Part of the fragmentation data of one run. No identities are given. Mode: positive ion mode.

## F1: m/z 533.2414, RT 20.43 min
99.036=4.80
137.065=4.80
168.099=5.75
171.117=5.46
203.044=6.46
231.034=4.51
247.021=4.66
251.085=5.42
292.138=4.47
293.184=5.42
310.217=4.56
314.080=6.84
390.238=18.05
391.242=7.70
424.278=5.04
460.204=11.16
461.290=10.59
471.255=5.08
472.274=5.32
486.210=6.13
487.253=8.36
489.272=19.43
497.241=16.11
498.230=7.84
499.275=5.94
515.249=100.00
516.254=43.58
531.383=7.22

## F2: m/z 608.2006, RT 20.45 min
143.004=8.33
327.044=9.53
358.111=8.47
368.105=10.25
372.152=10.68
373.154=8.52
374.136=12.81
384.111=8.47
386.124=22.05
387.130=8.91
388.113=9.29
521.195=20.45
523.200=11.16
539.203=17.86
539.236=13.28
540.203=8.42
549.196=35.23
550.192=9.34
567.200=100.00
568.204=32.25
569.191=33.74
585.210=61.67
586.218=25.66
587.203=11.60
603.222=28.39
604.219=21.90
605.235=13.95
606.396=11.11

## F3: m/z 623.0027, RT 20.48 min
191.960=5.40
214.913=6.94
227.924=4.60
248.982=7.08
269.936=6.88
289.945=5.90
290.921=6.83
291.937=9.71
309.953=4.14
311.939=5.14
329.950=5.19
331.952=9.01
333.949=6.38
351.956=6.98
393.965=15.84
395.971=9.93
413.978=12.45
415.970=11.33
455.982=16.38
457.975=5.68
475.992=17.30
476.979=5.51
477.990=31.67
478.982=4.79
540.004=100.00
541.011=6.23
542.003=4.69
558.015=33.08

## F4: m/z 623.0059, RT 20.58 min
269.933=5.69
289.942=6.95
290.922=5.57
291.938=3.91
309.951=3.98
311.948=5.38
329.960=5.97
331.950=14.03
351.959=7.03
352.941=4.58
353.956=4.97
373.959=4.21
393.969=24.76
395.958=5.33
413.974=13.93
415.971=15.24
455.986=20.00
457.987=5.01
475.990=19.95
477.989=30.41
478.979=3.84
540.005=100.00
541.008=12.00
558.013=32.08

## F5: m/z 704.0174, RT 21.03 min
185.050=5.69
297.228=5.15
309.983=6.90
358.929=6.57
373.218=5.35
374.945=6.90
380.112=5.15
404.753=5.55
449.719=5.08
452.895=6.98
454.015=5.35
462.772=5.15
484.216=6.03
489.790=5.35
493.055=5.28
501.832=6.98
502.852=5.08
505.500=5.96
505.750=5.15
523.254=5.21
565.172=6.50
581.992=9.75
601.974=5.96
621.989=8.40
623.725=5.69
643.981=100.00
644.987=13.13
668.614=5.01

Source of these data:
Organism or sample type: Pseudoalteromonas sp.
Mass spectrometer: maXis
Extract: ethyl acetate
Treatment: monoculture (no partner)
Medium: M1 agar
Strain: CO302Y
Data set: Pseudoalteromonas sp. genome mining.
Keywords: Pseudoalteromonas PKS NRPS
Accession: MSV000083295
